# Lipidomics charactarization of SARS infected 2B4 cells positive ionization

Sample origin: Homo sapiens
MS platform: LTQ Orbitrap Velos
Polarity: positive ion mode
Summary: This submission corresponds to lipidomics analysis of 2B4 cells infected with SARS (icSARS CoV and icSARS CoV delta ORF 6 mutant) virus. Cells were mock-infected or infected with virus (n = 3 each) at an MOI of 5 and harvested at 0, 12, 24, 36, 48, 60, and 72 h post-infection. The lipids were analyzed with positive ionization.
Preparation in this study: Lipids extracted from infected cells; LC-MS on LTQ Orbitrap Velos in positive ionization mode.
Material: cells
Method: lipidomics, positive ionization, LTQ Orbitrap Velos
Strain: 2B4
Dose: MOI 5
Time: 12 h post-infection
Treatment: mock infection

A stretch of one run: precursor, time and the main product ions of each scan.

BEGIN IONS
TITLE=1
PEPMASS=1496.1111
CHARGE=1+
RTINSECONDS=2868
720.7313 121
721.5694 236
722.7173 141
734.6512 107
735.6582 261
746.6782 199
747.6297 726
748.6700 999
749.5988 464
750.6411 238
760.8135 131
761.6097 259
762.6610 197
763.7145 128
774.6880 121
775.6183 208
776.5776 116
1437.2129 125
END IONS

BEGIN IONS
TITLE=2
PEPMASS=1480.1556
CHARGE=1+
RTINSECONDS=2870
718.6541 36
719.6355 79
720.6357 999
721.4215 41
732.7955 32
733.6791 51
734.6227 374
746.6248 430
747.6606 77
748.6360 91
760.6277 680
761.6238 106
762.6033 51
774.6364 156
903.7410 36
917.6879 33
943.6838 102
1421.2639 87
END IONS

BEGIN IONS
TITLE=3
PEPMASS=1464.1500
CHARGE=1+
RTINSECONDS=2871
718.5684 552
720.6269 389
732.6298 116
734.6044 45
744.6118 253
745.6105 31
746.6233 999
758.6340 48
760.6272 106
901.6440 56
929.8046 53
1405.1815 66
END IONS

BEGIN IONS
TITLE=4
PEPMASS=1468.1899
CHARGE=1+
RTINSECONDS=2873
720.6321 616
721.6290 912
722.6323 500
734.6321 136
735.6450 141
736.6230 121
746.6346 545
747.6412 999
748.6399 644
749.6278 35
760.7171 99
761.6310 157
762.6273 122
904.7195 95
905.8132 63
930.7291 93
931.6281 77
1409.1904 126
END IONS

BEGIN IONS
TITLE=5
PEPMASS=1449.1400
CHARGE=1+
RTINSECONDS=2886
703.6097 481
705.5671 35
744.6945 139
745.7068 62
746.6925 999
747.8344 40
760.6117 78
927.7012 86
929.6914 683
END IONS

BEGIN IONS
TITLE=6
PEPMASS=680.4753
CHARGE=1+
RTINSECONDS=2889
283.3143 36
295.1836 85
384.1288 56
394.3749 40
409.3732 144
557.8307 73
561.4554 64
568.4162 146
583.7335 60
617.3832 54
623.6483 63
624.4182 442
662.4395 358
663.5025 999
END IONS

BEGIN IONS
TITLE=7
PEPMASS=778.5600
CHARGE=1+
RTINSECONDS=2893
364.2471 271
385.2968 200
386.2867 360
387.2883 281
389.3273 238
390.2924 644
392.3057 752
393.2991 999
394.2755 505
415.3034 163
418.2955 32
637.5802 253
759.6239 43
760.5956 425
END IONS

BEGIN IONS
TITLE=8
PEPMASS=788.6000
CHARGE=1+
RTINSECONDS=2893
184.0166 999
184.9860 193
186.0221 53
603.5746 109
END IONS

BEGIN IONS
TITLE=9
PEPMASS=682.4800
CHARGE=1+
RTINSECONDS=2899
264.3023 308
280.3109 153
311.3552 130
417.2744 73
441.3862 172
442.2819 163
502.5170 661
520.6327 194
536.6437 76
544.6517 147
558.6940 164
562.5915 816
584.5840 999
625.5323 130
626.5016 159
664.6027 360
665.5182 333
673.5761 110
END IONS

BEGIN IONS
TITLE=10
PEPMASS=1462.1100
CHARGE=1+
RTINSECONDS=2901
690.6146 101
716.6866 285
717.8197 51
718.6833 999
719.5121 55
720.6797 130
730.6361 53
732.5652 162
734.5985 78
742.6597 170
744.6652 906
746.7377 560
758.5254 133
761.7308 49
901.7303 90
927.4886 98
942.4883 68
1403.1371 96
END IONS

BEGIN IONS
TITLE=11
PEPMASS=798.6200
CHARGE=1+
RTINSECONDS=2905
184.0281 999
185.0166 181
186.0195 48
657.5815 88
664.4929 56
675.5615 33
739.5159 33
755.5244 303
END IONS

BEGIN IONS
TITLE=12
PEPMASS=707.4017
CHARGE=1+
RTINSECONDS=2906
184.0323 999
185.0146 152
266.2566 32
321.9800 168
333.3340 131
351.3251 516
566.6138 36
690.2834 389
END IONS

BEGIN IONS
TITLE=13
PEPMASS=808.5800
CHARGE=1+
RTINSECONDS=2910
184.0258 999
185.0231 32
625.5402 70
653.6480 49
667.6005 425
749.5466 368
END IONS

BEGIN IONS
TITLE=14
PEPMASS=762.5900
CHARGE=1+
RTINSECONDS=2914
184.0310 999
185.0246 268
186.0133 101
577.5576 31
END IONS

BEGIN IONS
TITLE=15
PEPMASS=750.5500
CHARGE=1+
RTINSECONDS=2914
184.0360 157
185.0379 72
186.0504 40
359.2644 109
361.2652 164
364.2686 999
365.2485 49
387.3016 467
390.2815 742
392.2944 412
609.5521 137
707.5540 267
732.5683 306
END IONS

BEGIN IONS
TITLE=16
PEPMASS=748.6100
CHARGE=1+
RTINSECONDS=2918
184.0223 999
185.0184 267
185.9829 104
364.2473 278
385.2534 92
730.5427 40
END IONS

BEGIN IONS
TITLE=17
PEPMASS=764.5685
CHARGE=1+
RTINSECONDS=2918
184.0234 384
185.0302 122
186.0296 103
359.3725 63
378.2596 999
387.2965 424
392.3772 46
404.3959 60
406.3362 353
579.5873 51
623.5370 497
746.6199 215
END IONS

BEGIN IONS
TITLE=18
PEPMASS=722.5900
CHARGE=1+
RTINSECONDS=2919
184.0121 999
184.9980 329
186.0015 141
359.2409 33
364.2410 111
663.4924 208
END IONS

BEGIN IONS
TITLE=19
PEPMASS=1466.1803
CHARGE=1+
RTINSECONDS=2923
706.5918 31
719.7070 54
720.6063 868
721.6021 48
734.6196 162
745.6545 34
746.6065 999
747.6521 97
748.6350 54
760.6294 213
903.6809 55
929.7308 92
1407.1587 93
END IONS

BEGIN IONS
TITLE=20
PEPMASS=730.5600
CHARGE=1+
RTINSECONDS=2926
184.0222 188
339.2741 123
340.2676 200
341.2821 124
390.2781 593
391.2652 999
392.2573 619
589.5739 337
712.5726 264
END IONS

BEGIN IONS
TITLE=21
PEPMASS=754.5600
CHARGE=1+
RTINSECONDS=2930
361.2853 143
362.2885 264
363.2848 175
365.2786 38
392.3193 646
393.3068 999
394.3115 608
613.5627 307
736.6085 303
END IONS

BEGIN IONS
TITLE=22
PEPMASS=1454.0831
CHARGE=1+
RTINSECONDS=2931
693.5243 60
707.5613 95
719.7372 91
720.5945 999
721.6369 299
722.6713 102
733.6119 67
734.6007 889
735.5222 125
746.7106 75
747.6470 212
748.6366 228
761.6589 62
762.6582 47
891.7003 50
903.7592 75
917.6152 65
1395.0747 76
END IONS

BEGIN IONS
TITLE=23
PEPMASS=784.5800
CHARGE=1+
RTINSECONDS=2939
184.0401 999
185.0196 45
600.5660 31
629.5932 130
643.6066 163
724.5500 180
725.5435 131
END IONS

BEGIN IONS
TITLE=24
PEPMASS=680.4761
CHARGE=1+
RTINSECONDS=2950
184.2049 57
185.1471 85
500.5921 94
539.5834 313
549.6865 63
557.6213 69
561.5348 66
567.2827 56
568.3640 185
583.5466 101
608.5358 58
620.5452 81
623.8997 178
624.5186 999
625.3524 61
645.5859 42
662.5283 618
663.4863 311
END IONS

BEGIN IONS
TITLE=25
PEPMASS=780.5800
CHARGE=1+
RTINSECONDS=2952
184.0042 82
387.2668 228
388.2688 407
389.2740 279
392.2773 694
393.2590 999
394.2743 499
418.2765 54
419.2813 95
420.2828 58
611.5442 37
638.5959 37
639.5687 351
721.4678 51
761.5773 59
762.5782 319
END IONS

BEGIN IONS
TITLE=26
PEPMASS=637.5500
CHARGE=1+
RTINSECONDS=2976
289.2659 48
305.2411 57
307.2669 999
309.3103 32
311.2150 90
313.2451 30
331.3164 34
581.2817 419
582.3528 70
619.6163 276
620.4993 50
629.1556 94
END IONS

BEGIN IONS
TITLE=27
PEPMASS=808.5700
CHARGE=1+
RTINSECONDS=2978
184.0061 999
184.9687 37
625.5298 62
627.6016 50
628.6052 40
639.6772 38
653.5764 79
667.5906 224
749.5566 349
END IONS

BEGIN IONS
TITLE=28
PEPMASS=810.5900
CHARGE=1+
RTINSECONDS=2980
183.9900 263
627.5433 188
750.8182 34
751.5275 999
END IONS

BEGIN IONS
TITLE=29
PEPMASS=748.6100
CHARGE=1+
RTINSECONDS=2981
184.0178 999
185.0069 236
186.0167 90
364.2558 419
385.2548 150
730.5176 83
END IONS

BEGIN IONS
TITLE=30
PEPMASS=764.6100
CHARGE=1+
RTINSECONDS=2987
184.0723 999
185.0759 246
186.0766 105
END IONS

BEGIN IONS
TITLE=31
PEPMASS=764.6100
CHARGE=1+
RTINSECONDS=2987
184.0374 999
185.0234 283
186.0029 119
378.2704 54
623.5465 52
END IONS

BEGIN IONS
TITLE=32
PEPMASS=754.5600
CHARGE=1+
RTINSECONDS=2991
91.0537 347
95.0850 365
119.0849 539
121.1005 336
129.0540 376
133.1003 385
184.0722 486
203.1781 381
294.3131 415
295.3173 484
337.2716 416
361.2712 629
362.2752 999
363.2784 688
392.2909 474
393.2933 783
394.2961 441
613.5535 322
END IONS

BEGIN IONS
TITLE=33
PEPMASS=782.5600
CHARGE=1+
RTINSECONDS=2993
184.0135 861
393.2749 39
394.2781 46
395.2714 34
599.5204 183
627.5526 221
640.6475 58
641.5982 615
722.7042 81
723.5090 999
724.2049 46
END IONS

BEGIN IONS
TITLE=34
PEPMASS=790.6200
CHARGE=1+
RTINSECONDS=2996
184.0230 999
185.0138 286
186.0074 84
605.5610 101
END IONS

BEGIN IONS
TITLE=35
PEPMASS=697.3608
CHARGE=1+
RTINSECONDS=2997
305.2906 173
323.2820 999
339.9771 226
641.4860 53
678.7722 30
680.2582 912
END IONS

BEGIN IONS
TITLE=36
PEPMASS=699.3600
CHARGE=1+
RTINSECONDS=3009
305.3688 101
306.3352 38
307.3548 60
323.2859 528
324.3209 314
325.3820 323
339.9536 60
341.0680 67
341.9821 123
682.2286 999
682.8417 40
END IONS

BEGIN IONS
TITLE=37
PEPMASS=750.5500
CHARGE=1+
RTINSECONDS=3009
93.0695 134
95.0850 158
105.0693 111
119.0849 151
120.9652 103
131.0847 112
133.1002 104
164.0072 144
184.0723 699
185.0759 233
186.0765 151
266.2826 160
359.2557 110
361.2709 257
364.2585 262
387.2864 999
390.2740 185
707.4963 107
END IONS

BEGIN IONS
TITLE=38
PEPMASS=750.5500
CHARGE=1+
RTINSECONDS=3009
184.0119 65
185.0215 30
359.2535 115
361.2772 185
364.2411 999
365.2318 55
387.2755 430
390.2634 717
392.2880 382
609.5568 168
707.5116 235
732.5553 310
END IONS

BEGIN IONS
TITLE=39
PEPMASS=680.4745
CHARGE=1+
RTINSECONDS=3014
184.1262 45
311.2859 999
369.4450 37
537.4272 152
539.6856 75
568.4709 72
623.4822 109
624.4310 660
662.4719 208
663.5878 261
END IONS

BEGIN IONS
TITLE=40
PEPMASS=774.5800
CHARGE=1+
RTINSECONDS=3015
184.0602 999
185.0551 112
385.2999 41
390.2703 96
632.7037 32
633.6315 295
731.5547 317
END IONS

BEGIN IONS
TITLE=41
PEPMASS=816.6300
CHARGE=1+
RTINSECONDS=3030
184.0033 999
184.9831 225
186.0205 67
432.3548 71
631.6001 185
675.6752 44
757.5562 113
END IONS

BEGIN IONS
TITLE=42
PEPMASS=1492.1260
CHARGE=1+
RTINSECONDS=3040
605.5571 162
703.6554 74
704.6746 122
720.6332 104
732.5416 568
734.6275 119
745.5920 80
746.6203 999
747.7094 86
758.6625 79
760.6166 679
772.6341 154
773.7303 67
774.6466 77
788.6569 82
789.6720 94
972.7164 96
1433.2179 92
END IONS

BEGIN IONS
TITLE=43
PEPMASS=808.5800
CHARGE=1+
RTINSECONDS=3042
183.9831 999
184.9453 31
625.5112 73
667.5316 108
748.5223 52
749.5124 421
END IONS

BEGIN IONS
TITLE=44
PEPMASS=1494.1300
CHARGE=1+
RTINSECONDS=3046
706.5135 294
732.6193 291
733.5910 114
734.6646 932
746.6414 217
747.6702 234
748.6896 292
760.5914 999
761.5977 154
762.7118 377
774.6921 142
776.7420 95
788.7378 299
789.6825 64
917.7805 58
943.7391 62
972.7837 54
1435.1318 124
END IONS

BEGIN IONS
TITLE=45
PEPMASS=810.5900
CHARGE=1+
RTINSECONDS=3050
183.9980 794
625.5491 39
627.5386 164
655.5785 112
669.6658 31
750.5944 66
751.5326 999
END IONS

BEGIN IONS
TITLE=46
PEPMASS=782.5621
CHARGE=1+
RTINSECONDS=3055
184.0176 849
599.5356 171
627.5636 146
639.6537 30
640.6015 66
641.5963 454
722.6594 31
723.5107 999
724.1420 35
END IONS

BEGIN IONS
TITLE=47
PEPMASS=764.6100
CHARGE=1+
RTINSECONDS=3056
184.0124 999
184.9998 291
185.9926 129
378.2493 137
387.2680 56
623.5071 189
746.5797 36
END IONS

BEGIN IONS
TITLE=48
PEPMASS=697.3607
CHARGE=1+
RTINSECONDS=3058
305.2864 173
323.3033 999
339.9968 208
680.2746 786
END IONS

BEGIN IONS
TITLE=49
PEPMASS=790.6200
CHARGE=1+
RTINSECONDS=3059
184.0179 999
185.0026 256
185.9937 76
406.3705 38
605.5543 173
649.5435 63
END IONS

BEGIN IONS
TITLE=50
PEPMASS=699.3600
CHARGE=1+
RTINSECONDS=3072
280.3137 87
305.2692 61
306.3694 88
323.3326 817
324.3788 263
325.3224 472
339.9161 94
340.8932 110
341.9823 190
601.6274 44
625.5142 31
643.5531 181
681.7720 713
682.3957 999
683.4395 39
END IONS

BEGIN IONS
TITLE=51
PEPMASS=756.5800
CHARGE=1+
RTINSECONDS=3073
184.0173 96
363.2847 178
364.2662 381
365.2810 293
366.2492 52
391.4260 33
392.2811 676
393.2805 999
394.2791 559
615.5670 262
697.5142 159
738.5890 324
END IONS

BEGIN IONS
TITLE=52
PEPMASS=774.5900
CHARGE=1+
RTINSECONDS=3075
184.0125 999
184.9778 67
385.3297 55
390.2597 212
632.5831 32
633.5927 290
731.5153 188
END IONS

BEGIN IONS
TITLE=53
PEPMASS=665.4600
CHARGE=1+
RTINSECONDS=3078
552.3605 54
553.3451 126
608.4554 224
609.3959 999
610.0446 55
END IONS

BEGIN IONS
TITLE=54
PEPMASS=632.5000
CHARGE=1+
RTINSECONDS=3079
265.2071 72
291.2866 41
293.3081 95
341.2445 75
342.3530 60
347.2845 66
348.4202 42
391.2101 48
447.2266 307
503.1938 999
521.3817 53
557.6540 48
559.2162 472
577.3951 501
597.2856 55
614.0770 95
615.2358 828
616.1675 40
END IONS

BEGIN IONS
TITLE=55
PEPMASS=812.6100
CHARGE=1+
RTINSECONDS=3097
184.0328 999
185.0050 68
627.5739 975
628.6119 51
752.5587 217
753.5775 176
794.6869 43
END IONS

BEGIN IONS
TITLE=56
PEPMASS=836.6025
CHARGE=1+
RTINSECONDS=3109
183.9957 434
651.5329 999
653.5527 34
681.6092 35
776.5778 65
777.5646 235
778.5417 41
END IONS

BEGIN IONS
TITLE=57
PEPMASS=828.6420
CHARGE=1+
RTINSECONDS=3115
184.0294 999
629.5663 391
643.6077 39
666.5857 34
769.5248 104
770.5302 33
785.5753 54
810.6111 34
END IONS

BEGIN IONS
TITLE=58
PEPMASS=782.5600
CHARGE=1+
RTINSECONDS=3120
184.0207 616
389.2635 51
390.2894 101
391.2768 71
392.2674 173
393.2858 280
394.2898 133
599.5060 172
602.5723 77
620.6931 35
627.5560 100
641.5924 343
723.5055 999
764.6120 81
END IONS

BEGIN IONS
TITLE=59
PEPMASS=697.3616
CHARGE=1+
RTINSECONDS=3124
305.2523 200
323.2981 999
339.9893 225
573.4949 42
585.4326 97
641.4824 996
642.1548 32
680.2338 899
END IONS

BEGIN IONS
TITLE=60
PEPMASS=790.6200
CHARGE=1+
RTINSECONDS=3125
183.9982 999
184.9999 220
185.9959 73
605.5555 300
649.5199 137
731.5110 34
747.5981 53
END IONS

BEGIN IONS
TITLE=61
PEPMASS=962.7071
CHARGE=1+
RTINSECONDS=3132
311.3170 263
339.7657 206
373.9512 319
506.2859 153
638.7293 163
744.6248 177
777.3496 183
804.1023 196
826.0248 153
826.7073 531
840.5237 194
888.7023 204
906.5623 231
918.3678 244
924.5276 293
927.6575 675
944.7124 999
945.7677 698
END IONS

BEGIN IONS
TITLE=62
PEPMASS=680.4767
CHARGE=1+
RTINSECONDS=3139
567.3676 49
568.3586 80
623.4664 190
624.4380 999
662.5365 212
663.5656 108
END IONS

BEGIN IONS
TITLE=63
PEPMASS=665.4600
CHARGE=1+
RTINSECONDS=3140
552.3656 56
553.3730 119
608.4727 209
609.4249 999
610.1619 44
END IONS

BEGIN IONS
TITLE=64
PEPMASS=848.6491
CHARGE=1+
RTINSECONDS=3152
184.0065 999
185.0673 38
663.6833 69
707.6179 829
747.4937 32
788.6049 95
789.6707 59
END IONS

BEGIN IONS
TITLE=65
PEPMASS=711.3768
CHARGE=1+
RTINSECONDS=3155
319.2963 190
337.2961 999
339.9377 210
655.4848 143
692.8038 52
694.2604 757
END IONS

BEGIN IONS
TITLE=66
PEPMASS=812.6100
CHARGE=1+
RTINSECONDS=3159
184.0428 847
185.0093 66
605.6714 31
627.5656 999
628.6569 38
671.6685 63
752.5930 239
753.5552 187
END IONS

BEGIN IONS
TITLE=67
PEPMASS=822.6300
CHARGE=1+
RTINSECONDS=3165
184.0058 999
526.3287 39
554.3464 30
681.5688 579
762.6452 43
763.5821 250
END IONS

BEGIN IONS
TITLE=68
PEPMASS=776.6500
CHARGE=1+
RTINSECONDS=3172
184.0253 999
185.0203 210
185.9944 75
385.2750 213
390.2639 84
392.3038 612
733.5641 95
758.5799 115
END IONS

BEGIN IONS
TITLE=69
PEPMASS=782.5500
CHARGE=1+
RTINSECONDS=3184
184.0540 158
390.3039 39
392.3011 55
393.3059 76
394.3070 46
599.5314 40
641.6180 999
642.2703 44
723.5403 241
END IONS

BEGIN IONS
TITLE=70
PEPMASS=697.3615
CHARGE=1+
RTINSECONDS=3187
305.2522 155
323.2780 999
339.9655 194
573.5048 39
585.4966 85
623.4117 39
641.4760 898
679.6865 243
680.3528 698
END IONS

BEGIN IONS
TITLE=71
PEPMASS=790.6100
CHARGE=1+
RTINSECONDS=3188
184.0229 999
185.0242 210
186.0009 69
605.5952 942
649.5522 214
731.5108 42
747.4915 63
END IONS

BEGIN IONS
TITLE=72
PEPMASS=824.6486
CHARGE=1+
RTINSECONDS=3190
184.0110 999
185.0126 49
625.5847 34
683.6304 791
764.5779 86
765.6400 130
END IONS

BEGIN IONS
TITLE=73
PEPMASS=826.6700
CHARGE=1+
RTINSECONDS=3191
184.0174 511
185.0233 53
627.5483 999
641.5527 44
646.6131 67
685.6243 191
767.5318 108
771.5752 30
783.5306 159
784.6019 51
808.6675 395
826.6763 45
END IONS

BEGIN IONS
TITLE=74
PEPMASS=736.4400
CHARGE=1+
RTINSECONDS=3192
184.0099 999
184.9924 241
185.9914 117
294.2642 64
321.9460 167
323.0189 54
361.3480 83
362.3845 200
378.3429 49
379.3545 202
380.3491 670
595.5278 31
611.5318 46
612.5654 109
719.2614 508
END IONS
